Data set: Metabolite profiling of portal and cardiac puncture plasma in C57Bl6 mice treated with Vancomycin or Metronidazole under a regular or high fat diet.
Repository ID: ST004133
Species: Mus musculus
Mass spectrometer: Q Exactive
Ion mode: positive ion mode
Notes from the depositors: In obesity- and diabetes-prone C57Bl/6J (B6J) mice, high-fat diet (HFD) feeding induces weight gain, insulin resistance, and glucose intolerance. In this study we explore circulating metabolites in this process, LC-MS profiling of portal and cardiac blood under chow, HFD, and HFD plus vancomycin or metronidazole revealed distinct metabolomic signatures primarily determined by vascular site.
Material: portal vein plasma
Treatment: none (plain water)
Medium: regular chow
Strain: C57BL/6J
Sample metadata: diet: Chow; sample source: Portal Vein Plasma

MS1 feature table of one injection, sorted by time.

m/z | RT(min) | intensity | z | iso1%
501.867 | 4.07 | 1.7e5 | - | -
503.865 | 4.08 | 4.9e5 | 1 | 13
190.106 | 4.08 | 3.8e5 | - | -
327.137 | 4.08 | 3.5e5 | - | -
147.050 | 4.08 | 2.5e5 | - | -
153.090 | 4.08 | 2.4e5 | - | -
467.149 | 4.08 | 2.1e5 | 1 | 23
507.861 | 4.08 | 1.7e5 | - | -
130.049 | 4.08 | 1.2e6 | - | -
194.047 | 4.08 | 1.2e6 | - | -
161.091 | 4.08 | 1.7e5 | - | -
302.062 | 4.08 | 1.9e5 | - | -
116.070 | 4.09 | 1.7e6 | - | -
188.073 | 4.09 | 8.0e5 | 1 | 9
326.178 | 4.09 | 2.2e5 | - | -
337.050 | 4.09 | 2.0e5 | - | -
669.175 | 4.09 | 1.9e5 | 1 | 47
485.855 | 4.09 | 1.8e5 | - | -
487.853 | 4.09 | 1.7e5 | - | -
138.090 | 4.09 | 1.7e5 | - | -
679.121 | 4.09 | 1.7e5 | - | -
133.055 | 4.11 | 3.7e5 | - | -
134.059 | 4.11 | 2.6e5 | - | -
616.171 | 4.11 | 2.2e5 | - | -
128.045 | 4.11 | 2.1e5 | - | -
290.140 | 4.11 | 1.9e5 | - | -
232.189 | 4.12 | 2.2e5 | - | -
479.795 | 4.12 | 1.7e5 | - | -
369.349 | 4.13 | 1.8e5 | - | -
155.042 | 4.13 | 1.1e6 | - | -
116.070 | 4.13 | 1.1e6 | - | -
86.060 | 4.13 | 6.3e5 | - | -
496.764 | 4.13 | 3.4e5 | - | -
360.066 | 4.13 | 3.2e5 | - | -
203.077 | 4.13 | 1.9e5 | - | -
147.076 | 4.14 | 1.9e6 | 1 | 6
478.792 | 4.14 | 1.6e6 | - | -
484.785 | 4.14 | 1.4e6 | 1 | 11
279.132 | 4.14 | 9.2e5 | - | -
265.112 | 4.14 | 4.1e5 | - | -
214.179 | 4.14 | 3.4e5 | - | -
498.761 | 4.14 | 3.3e5 | - | -
231.071 | 4.14 | 2.0e5 | - | -
342.246 | 4.14 | 2.3e5 | - | -
658.504 | 4.14 | 1.6e5 | - | -
194.065 | 4.16 | 1.2e6 | - | -
130.158 | 4.16 | 8.6e5 | - | -
297.034 | 4.17 | 5.7e5 | - | -
162.021 | 4.17 | 2.5e5 | - | -
267.057 | 4.17 | 2.5e6 | 1 | 11
178.118 | 4.17 | 9.8e5 | 1 | 8
134.057 | 4.17 | 6.4e5 | - | -
116.046 | 4.17 | 3.9e5 | - | -
162.054 | 4.17 | 3.6e5 | - | -
176.037 | 4.17 | 3.0e5 | - | -
195.112 | 4.18 | 1.8e5 | - | -
510.203 | 4.18 | 2.5e5 | - | -
499.368 | 4.19 | 2.0e5 | - | -
206.101 | 4.19 | 3.5e5 | - | -
73.039 | 4.19 | 3.3e5 | - | -
72.044 | 4.19 | 2.2e5 | - | -
441.327 | 4.20 | 2.4e5 | - | -
470.348 | 4.20 | 2.3e5 | - | -
146.055 | 4.20 | 3.6e5 | - | -
505.863 | 4.20 | 5.3e5 | 1 | 14
295.126 | 4.20 | 5.0e5 | - | -
501.867 | 4.21 | 2.4e5 | - | -
212.112 | 4.21 | 3.4e5 | - | -
503.865 | 4.22 | 5.3e5 | - | -
146.055 | 4.23 | 4.0e5 | - | -
234.132 | 4.23 | 1.7e5 | - | -
158.080 | 4.23 | 1.8e6 | 1 | 7
287.108 | 4.23 | 1.4e6 | 1 | 15
204.085 | 4.23 | 1.2e6 | 1 | 8
177.038 | 4.23 | 1.2e6 | - | -
282.153 | 4.23 | 1.1e6 | - | -
444.054 | 4.23 | 1.0e6 | - | -
717.055 | 4.23 | 8.7e5 | - | -
176.091 | 4.23 | 7.8e5 | 1 | 10
218.065 | 4.23 | 7.3e5 | - | -
310.184 | 4.23 | 6.6e5 | 1 | 15
184.059 | 4.23 | 6.5e5 | - | -
196.125 | 4.23 | 5.3e5 | - | -
145.049 | 4.23 | 5.2e5 | - | -
202.070 | 4.23 | 4.4e5 | - | -
212.148 | 4.23 | 3.5e5 | - | -
126.054 | 4.23 | 3.4e5 | - | -
217.088 | 4.23 | 2.9e5 | - | -
104.045 | 4.23 | 2.9e5 | - | -
200.054 | 4.23 | 2.6e5 | - | -
85.039 | 4.23 | 2.3e5 | - | -
707.069 | 4.23 | 2.1e5 | - | -
495.060 | 4.23 | 2.1e5 | - | -
181.037 | 4.23 | 2.0e5 | - | -
212.076 | 4.23 | 2.0e5 | - | -
170.969 | 4.23 | 1.8e5 | - | -
247.116 | 4.24 | 4.0e5 | - | -
450.045 | 4.24 | 2.6e5 | - | -
298.094 | 4.24 | 2.3e5 | - | -
714.058 | 4.24 | 2.2e5 | - | -
229.105 | 4.24 | 1.9e5 | - | -
113.023 | 4.24 | 3.4e5 | - | -
95.012 | 4.24 | 4.0e5 | - | -
180.101 | 4.24 | 2.3e5 | - | -
169.035 | 4.25 | 1.7e6 | - | -
198.075 | 4.25 | 6.1e5 | 1 | 11
144.065 | 4.25 | 5.7e5 | - | -
391.050 | 4.25 | 3.9e5 | - | -
123.007 | 4.25 | 2.7e5 | - | -
160.031 | 4.25 | 1.7e5 | - | -
85.028 | 4.25 | 7.8e5 | - | -
216.085 | 4.26 | 2.6e6 | - | -
713.060 | 4.26 | 1.8e6 | - | -
711.063 | 4.26 | 1.5e6 | - | -
446.051 | 4.26 | 1.2e6 | - | -
709.066 | 4.26 | 8.3e5 | 1 | 12
155.044 | 4.26 | 7.5e5 | - | -
499.054 | 4.26 | 7.5e5 | - | -
248.093 | 4.26 | 6.3e5 | - | -
164.037 | 4.26 | 4.5e5 | - | -
442.057 | 4.26 | 3.8e5 | - | -
719.052 | 4.26 | 3.5e5 | - | -
286.101 | 4.26 | 3.1e5 | - | -
503.048 | 4.26 | 2.7e5 | - | -
133.085 | 4.26 | 2.6e5 | - | -
389.053 | 4.26 | 1.9e5 | - | -
338.047 | 4.27 | 1.7e6 | - | -
448.048 | 4.27 | 7.1e5 | - | -
501.051 | 4.27 | 6.0e5 | - | -
497.057 | 4.27 | 5.5e5 | - | -
154.060 | 4.27 | 5.3e5 | 1 | 9
217.103 | 4.27 | 5.3e5 | 1 | 10
283.048 | 4.27 | 4.0e5 | - | -
397.924 | 4.28 | 4.7e5 | 1 | 11
395.926 | 4.28 | 2.6e5 | - | -
136.039 | 4.28 | 1.7e5 | - | -
264.088 | 4.28 | 4.3e5 | - | -
342.042 | 4.28 | 6.2e5 | - | -
179.039 | 4.28 | 5.4e5 | - | -
393.048 | 4.28 | 4.0e5 | - | -
209.054 | 4.29 | 2.0e6 | - | -
186.075 | 4.29 | 8.2e5 | 1 | 9
250.986 | 4.29 | 3.1e5 | - | -
395.045 | 4.29 | 2.3e5 | - | -
170.080 | 4.29 | 2.1e5 | - | -
336.050 | 4.29 | 8.9e5 | - | -
177.042 | 4.29 | 5.5e5 | - | -
179.044 | 4.29 | 5.4e5 | - | -
242.064 | 4.29 | 3.3e5 | 1 | 21
138.054 | 4.30 | 8.7e5 | 1 | 9
285.045 | 4.30 | 5.9e5 | - | -
190.070 | 4.30 | 1.7e5 | - | -
168.065 | 4.31 | 2.8e5 | - | -
715.058 | 4.32 | 1.4e6 | 1 | 9
127.111 | 4.32 | 7.4e5 | - | -
340.045 | 4.33 | 1.3e6 | - | -
173.066 | 4.33 | 1.2e6 | - | -
100.075 | 4.33 | 7.6e5 | - | -
286.074 | 4.33 | 5.8e5 | - | -
431.094 | 4.33 | 2.2e5 | - | -
152.070 | 4.33 | 1.8e5 | - | -
166.085 | 4.33 | 1.7e5 | - | -
283.173 | 4.33 | 2.7e5 | - | -
554.053 | 4.33 | 1.6e5 | - | -
712.061 | 4.34 | 2.0e5 | - | -
131.533 | 4.34 | 1.7e5 | - | -
158.044 | 4.34 | 7.6e5 | - | -
170.032 | 4.34 | 4.1e5 | - | -
186.061 | 4.34 | 3.2e5 | - | -
210.061 | 4.35 | 1.3e6 | 1 | 9
100.075 | 4.35 | 8.4e5 | - | -
104.070 | 4.35 | 1.8e5 | - | -
266.127 | 4.35 | 1.7e5 | 1 | 15
173.066 | 4.36 | 2.5e6 | - | -
176.054 | 4.36 | 1.2e6 | 1 | 7
127.111 | 4.36 | 9.9e5 | - | -
287.042 | 4.36 | 3.9e5 | - | -
118.086 | 4.36 | 3.7e5 | - | -
463.339 | 4.36 | 2.9e5 | - | -
521.381 | 4.36 | 2.3e5 | 2 | 57
552.057 | 4.36 | 2.0e5 | - | -
253.163 | 4.39 | 5.0e5 | 1 | 13
492.361 | 4.39 | 2.8e5 | 2 | 47
434.319 | 4.39 | 1.7e5 | 2 | 54
153.040 | 4.39 | 1.0e6 | 1 | 6
113.034 | 4.39 | 2.5e5 | - | -
222.147 | 4.39 | 2.3e5 | - | -
130.158 | 4.40 | 1.4e6 | - | -
295.090 | 4.40 | 2.5e5 | 1 | 19
270.189 | 4.40 | 2.2e5 | 1 | 15
130.060 | 4.41 | 1.1e6 | - | -
285.081 | 4.41 | 5.7e5 | - | -
263.101 | 4.41 | 5.3e5 | - | -
302.068 | 4.41 | 6.8e5 | - | -
267.096 | 4.41 | 1.7e5 | - | -
301.072 | 4.41 | 1.7e5 | - | -
328.230 | 4.42 | 2.9e5 | - | -
262.036 | 4.45 | 2.9e5 | 1 | 12
187.095 | 4.45 | 1.7e5 | - | -
102.066 | 4.46 | 1.7e6 | - | -
93.036 | 4.46 | 2.0e6 | 1 | 3
274.120 | 4.46 | 5.2e5 | 1 | 13
74.096 | 4.47 | 2.1e6 | - | -
474.203 | 4.47 | 3.9e5 | 1 | 28
121.071 | 4.48 | 2.5e6 | 1 | 2
74.096 | 4.48 | 1.9e6 | - | -
139.049 | 4.48 | 1.8e6 | - | -
214.154 | 4.48 | 2.3e5 | 1 | 13
74.096 | 4.51 | 2.3e6 | - | -
386.272 | 4.51 | 2.0e5 | - | -
376.121 | 4.52 | 3.1e5 | 1 | 19
239.116 | 4.52 | 2.3e5 | 1 | 19
188.091 | 4.52 | 4.8e5 | - | -
145.049 | 4.52 | 4.7e5 | - | -
164.037 | 4.52 | 3.2e5 | - | -
302.069 | 4.53 | 6.6e5 | - | -
550.626 | 4.53 | 2.2e5 | 1 | 49
514.374 | 4.53 | 2.3e5 | - | -
74.096 | 4.53 | 2.6e6 | - | -
102.127 | 4.54 | 5.6e5 | - | -
543.395 | 4.54 | 1.7e5 | - | -
311.067 | 4.55 | 2.1e5 | - | -
203.051 | 4.56 | 2.6e5 | - | -
130.049 | 4.56 | 2.0e6 | - | -
485.353 | 4.56 | 2.3e5 | 2 | 55
188.054 | 4.57 | 4.4e5 | - | -
170.044 | 4.57 | 3.9e5 | - | -
146.979 | 4.57 | 2.2e5 | - | -
176.054 | 4.58 | 1.4e6 | - | -
127.038 | 4.58 | 5.5e5 | 1 | 8
148.060 | 4.58 | 3.7e5 | - | -
191.073 | 4.58 | 2.3e5 | - | -
456.332 | 4.58 | 2.2e5 | - | -
301.072 | 4.58 | 1.6e5 | - | -
222.015 | 4.58 | 2.3e5 | - | -
228.106 | 4.58 | 1.7e5 | - | -
130.049 | 4.59 | 2.4e6 | - | -
172.059 | 4.59 | 8.7e5 | 1 | 7
220.018 | 4.59 | 7.2e5 | - | -
85.028 | 4.59 | 6.9e5 | - | -
134.044 | 4.59 | 6.2e5 | 1 | 5
162.075 | 4.59 | 4.1e5 | 1 | 8
144.981 | 4.59 | 3.6e5 | - | -
84.044 | 4.60 | 1.7e5 | - | -
210.096 | 4.62 | 2.2e5 | - | -
122.096 | 4.62 | 2.2e5 | - | -
233.040 | 4.62 | 1.8e5 | - | -
332.328 | 4.63 | 9.8e5 | 1 | 28
275.067 | 4.63 | 8.1e5 | - | -
102.127 | 4.63 | 6.9e5 | - | -
137.045 | 4.63 | 3.7e5 | - | -
140.106 | 4.63 | 4.8e5 | - | -
163.059 | 4.63 | 4.6e5 | 1 | 7
211.070 | 4.63 | 3.5e5 | - | -
706.145 | 4.63 | 2.2e5 | - | -
139.122 | 4.63 | 1.6e5 | - | -
145.049 | 4.64 | 6.7e5 | - | -
285.088 | 4.64 | 5.3e5 | 1 | 15
276.072 | 4.64 | 4.4e5 | - | -
97.028 | 4.64 | 3.0e5 | - | -
76.039 | 4.64 | 2.0e5 | - | -
180.086 | 4.64 | 9.4e5 | 1 | 7
261.088 | 4.64 | 4.1e5 | - | -
79.021 | 4.65 | 2.4e6 | - | -
304.297 | 4.65 | 1.5e6 | 1 | 24
262.072 | 4.65 | 3.6e5 | 1 | 12
118.049 | 4.65 | 2.7e5 | - | -
496.270 | 4.66 | 1.5e6 | 1 | 31
102.127 | 4.66 | 7.4e5 | - | -
83.060 | 4.66 | 7.3e5 | 1 | 6
248.093 | 4.66 | 4.3e5 | 1 | 8
186.221 | 4.66 | 3.5e5 | 1 | 14
172.096 | 4.66 | 2.2e5 | - | -
262.178 | 4.66 | 4.8e5 | - | -
131.162 | 4.66 | 2.5e5 | - | -
228.267 | 4.66 | 2.2e5 | - | -
260.162 | 4.66 | 2.0e5 | 1 | 15
531.307 | 4.67 | 1.7e6 | 1 | 30
158.026 | 4.67 | 1.2e6 | - | -
171.185 | 4.67 | 2.0e5 | - | -
500.301 | 4.67 | 1.3e6 | 1 | 29
482.291 | 4.67 | 8.1e5 | 1 | 34
184.026 | 4.67 | 6.8e5 | - | -
385.271 | 4.67 | 4.1e5 | 1 | 31
339.287 | 4.67 | 2.5e5 | - | -
515.311 | 4.67 | 1.9e5 | - | -
464.280 | 4.67 | 2.4e6 | 1 | 27
517.327 | 4.67 | 1.4e6 | 1 | 30
462.264 | 4.67 | 1.3e6 | 1 | 29
514.280 | 4.67 | 1.2e6 | 1 | 27
226.036 | 4.67 | 1.2e6 | - | -
198.042 | 4.67 | 1.1e6 | 1 | 7
80.020 | 4.67 | 9.1e5 | - | -
154.016 | 4.67 | 5.1e5 | - | -
337.271 | 4.67 | 3.6e5 | - | -
208.026 | 4.67 | 2.6e5 | - | -
190.013 | 4.67 | 1.9e5 | - | -
538.278 | 4.68 | 6.8e5 | 1 | 31
282.277 | 4.68 | 5.8e5 | 1 | 27
214.037 | 4.68 | 2.5e5 | - | -
240.150 | 4.68 | 2.3e5 | - | -
562.356 | 4.69 | 1.9e5 | - | -
261.129 | 4.70 | 2.8e5 | - | -
284.204 | 4.70 | 4.9e5 | - | -
265.116 | 4.70 | 3.0e5 | - | -
561.353 | 4.71 | 8.7e5 | - | -
137.045 | 4.71 | 5.1e5 | - | -
239.147 | 4.71 | 2.3e6 | - | -
139.053 | 4.71 | 7.0e5 | - | -
235.127 | 4.71 | 4.2e5 | - | -
226.127 | 4.71 | 2.9e5 | - | -
157.027 | 4.72 | 1.3e6 | - | -
168.064 | 4.72 | 9.5e5 | - | -
322.140 | 4.72 | 1.7e6 | - | -
233.061 | 4.73 | 7.0e5 | - | -
533.516 | 4.73 | 2.9e5 | - | -
160.078 | 4.74 | 2.2e5 | - | -
160.136 | 4.74 | 9.0e5 | - | -
218.047 | 4.75 | 1.2e6 | - | -
408.465 | 4.75 | 4.1e5 | - | -
101.003 | 4.76 | 1.7e6 | - | -
160.196 | 4.76 | 3.7e5 | - | -
176.036 | 4.77 | 3.6e5 | - | -
160.139 | 4.78 | 9.9e5 | - | -
516.295 | 4.78 | 2.6e6 | 1 | 21
256.173 | 4.78 | 1.4e6 | - | -
533.322 | 4.79 | 1.9e6 | - | -
83.015 | 4.79 | 9.0e5 | - | -
160.033 | 4.79 | 1.3e6 | - | -
159.038 | 4.79 | 1.3e6 | - | -
161.026 | 4.80 | 9.3e5 | - | -
159.064 | 4.81 | 8.3e5 | - | -
157.027 | 4.81 | 1.8e6 | - | -
160.137 | 4.82 | 1.0e6 | - | -
391.098 | 4.83 | 8.6e5 | - | -
408.444 | 4.83 | 4.0e5 | - | -
157.030 | 4.83 | 2.0e6 | - | -
79.031 | 4.84 | 1.6e6 | - | -
79.042 | 4.84 | 1.0e6 | - | -
83.016 | 4.85 | 8.2e5 | - | -
640.559 | 4.85 | 7.4e5 | - | -
79.003 | 4.86 | 1.4e6 | - | -
79.031 | 4.86 | 1.4e6 | - | -
160.137 | 4.88 | 4.8e5 | - | -
138.042 | 4.88 | 5.4e5 | - | -
159.027 | 4.89 | 1.7e6 | - | -
387.065 | 4.90 | 1.0e6 | - | -
383.113 | 4.91 | 5.0e5 | - | -
146.052 | 4.91 | 4.1e5 | - | -
386.143 | 4.91 | 4.0e5 | - | -
533.483 | 4.91 | 1.7e5 | - | -
160.137 | 4.92 | 3.6e5 | - | -
271.090 | 4.95 | 1.2e6 | - | -
366.099 | 4.95 | 7.2e5 | - | -
538.278 | 4.95 | 1.3e6 | 1 | 28
463.267 | 4.96 | 9.6e5 | - | -
163.059 | 4.96 | 2.4e6 | - | -
244.077 | 4.97 | 1.0e6 | - | -
144.065 | 4.97 | 5.8e5 | - | -
378.082 | 4.97 | 2.9e5 | - | -
127.038 | 4.98 | 2.4e6 | - | -
162.075 | 4.98 | 1.0e6 | - | -
360.147 | 4.98 | 8.7e5 | 1 | 24
109.028 | 4.98 | 6.6e5 | - | -
290.074 | 4.98 | 2.3e5 | - | -
269.086 | 4.98 | 1.5e6 | 1 | 12
177.065 | 4.98 | 5.1e5 | - | -
365.103 | 4.98 | 4.7e5 | - | -
325.110 | 4.98 | 3.2e5 | - | -
169.027 | 4.98 | 2.8e5 | - | -
655.560 | 4.98 | 2.2e5 | - | -
136.038 | 4.99 | 1.7e6 | - | -
410.048 | 4.99 | 2.5e5 | - | -
160.138 | 4.99 | 1.9e5 | - | -
97.028 | 4.99 | 2.3e6 | - | -
344.080 | 4.99 | 3.8e5 | - | -
99.043 | 4.99 | 2.9e5 | - | -
128.041 | 4.99 | 2.2e5 | - | -
641.544 | 4.99 | 1.9e5 | - | -
651.529 | 5.00 | 8.3e5 | 1 | 60
168.065 | 5.00 | 2.5e5 | - | -
204.085 | 5.00 | 3.8e5 | - | -
186.075 | 5.00 | 2.3e5 | - | -
126.021 | 5.00 | 1.7e5 | - | -
625.514 | 5.00 | 1.8e6 | 1 | 50
155.052 | 5.00 | 2.3e5 | - | -
160.139 | 5.00 | 2.1e5 | - | -
653.543 | 5.01 | 2.7e5 | - | -
341.302 | 5.01 | 1.7e5 | - | -
583.320 | 5.01 | 1.7e5 | - | -
155.069 | 5.01 | 2.0e5 | - | -
153.059 | 5.02 | 2.8e5 | - | -
342.136 | 5.02 | 1.7e5 | - | -
613.513 | 5.02 | 3.0e5 | 1 | 57
250.127 | 5.02 | 2.2e5 | - | -
275.991 | 5.02 | 2.1e5 | - | -
227.149 | 5.03 | 8.4e5 | - | -
623.498 | 5.03 | 5.8e5 | 1 | 48
126.054 | 5.03 | 1.8e5 | - | -
244.153 | 5.04 | 4.6e5 | - | -
